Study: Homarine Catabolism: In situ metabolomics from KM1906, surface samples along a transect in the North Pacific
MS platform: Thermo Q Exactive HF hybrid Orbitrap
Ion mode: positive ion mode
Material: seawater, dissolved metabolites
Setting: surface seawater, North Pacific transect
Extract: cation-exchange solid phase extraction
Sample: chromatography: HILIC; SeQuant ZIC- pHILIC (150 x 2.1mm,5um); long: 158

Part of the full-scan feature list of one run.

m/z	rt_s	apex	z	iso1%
793.767	1072	5.3e4	-	-
602.747	1072	5.0e4	-	-
547.846	1072	4.9e4	-	-
357.892	1072	3.6e4	-	-
562.719	1072	3.3e4	-	-
808.633	1072	3.0e4	-	-
531.886	1072	2.4e4	-	-
258.930	1072	2.1e4	-	-
100.040	1072	2.0e4	-	-
168.123	1072	1.7e4	-	-
81.071	1072	1.5e4	-	-
111.117	1072	1.5e4	-	-
584.702	1072	1.5e4	-	-
521.819	1073	2.7e4	-	-
344.929	1073	2.6e4	-	-
227.273	1073	2.2e4	-	-
544.799	1073	2.2e4	-	-
195.088	1073	1.9e4	-	-
227.201	1073	1.7e4	-	-
344.809	1073	1.4e4	-	-
803.677	1074	3.9e4	-	-
569.828	1074	3.6e4	-	-
286.875	1074	2.3e4	-	-
73.077	1074	2.1e4	-	-
302.991	1074	1.6e4	-	-
249.185	1074	1.6e4	-	-
138.092	1074	1.5e4	-	-
381.855	1075	2.3e4	-	-
365.952	1075	1.7e4	-	-
522.818	1076	2.0e4	-	-
213.077	1076	1.4e4	-	-
303.904	1077	2.3e4	-	-
368.827	1077	1.9e4	-	-
584.792	1078	2.3e4	-	-
500.805	1078	1.7e4	-	-
211.170	1078	1.5e4	-	-
150.092	1079	1.5e4	-	-
214.906	1079	1.4e4	-	-
562.810	1080	2.7e4	-	-
640.787	1080	2.4e4	-	-
67.042	1081	1.8e4	-	-
166.065	1084	1.7e4	-	-
84.058	1084	1.5e4	-	-
392.961	1085	2.5e4	-	-
93.041	1085	1.5e4	-	-
300.929	1087	2.1e4	-	-
77.039	1087	3.6e4	-	-
379.901	1087	1.5e4	-	-
314.147	1087	1.4e4	-	-
447.348	1087	1.4e4	-	-
398.914	1088	2.3e4	-	-
105.070	1088	1.5e4	-	-
294.973	1089	1.6e4	-	-
212.212	1089	1.5e4	-	-
390.965	1091	2.2e4	-	-
153.128	1092	1.6e4	-	-
151.097	1092	1.6e4	-	-
522.874	1093	1.6e4	-	-
421.873	1093	1.4e4	-	-
440.907	1094	2.0e4	-	-
456.883	1094	1.9e4	-	-
140.107	1094	1.7e4	-	-
127.112	1094	1.7e4	-	-
179.064	1094	1.6e4	-	-
120.056	1095	5.9e4	-	-
69.045	1095	5.2e4	-	-
107.061	1095	3.2e4	-	-
144.081	1095	2.7e4	-	-
213.078	1095	2.3e4	-	-
135.067	1095	2.2e4	-	-
228.105	1095	1.8e4	-	-
109.077	1095	1.5e4	-	-
120.081	1095	1.5e4	-	-
119.062	1095	1.4e4	-	-
233.122	1095	1.4e4	-	-
123.056	1096	3.8e4	-	-
70.041	1096	3.2e4	-	-
86.097	1096	2.1e4	-	-
106.066	1096	1.7e4	-	-
134.097	1096	1.7e4	-	-
213.279	1096	1.7e4	-	-
214.906	1096	1.6e4	-	-
84.081	1096	1.4e4	-	-
182.027	1096	1.4e4	-	-
174.113	1097	1.8e4	-	-
97.051	1098	2.3e4	-	-
416.374	1098	1.6e4	2	81
170.154	1098	1.5e4	-	-
462.855	1099	2.0e4	-	-
421.829	1099	1.9e4	-	-
124.040	1099	1.7e4	-	-
100.051	1099	1.6e4	-	-
232.114	1099	1.5e4	-	-
158.118	1099	1.4e4	-	-
464.796	1100	2.1e4	-	-
365.931	1100	1.5e4	-	-
339.904	1100	1.4e4	-	-
484.837	1101	2.0e4	-	-
399.847	1101	1.8e4	-	-
420.832	1101	2.5e4	-	-
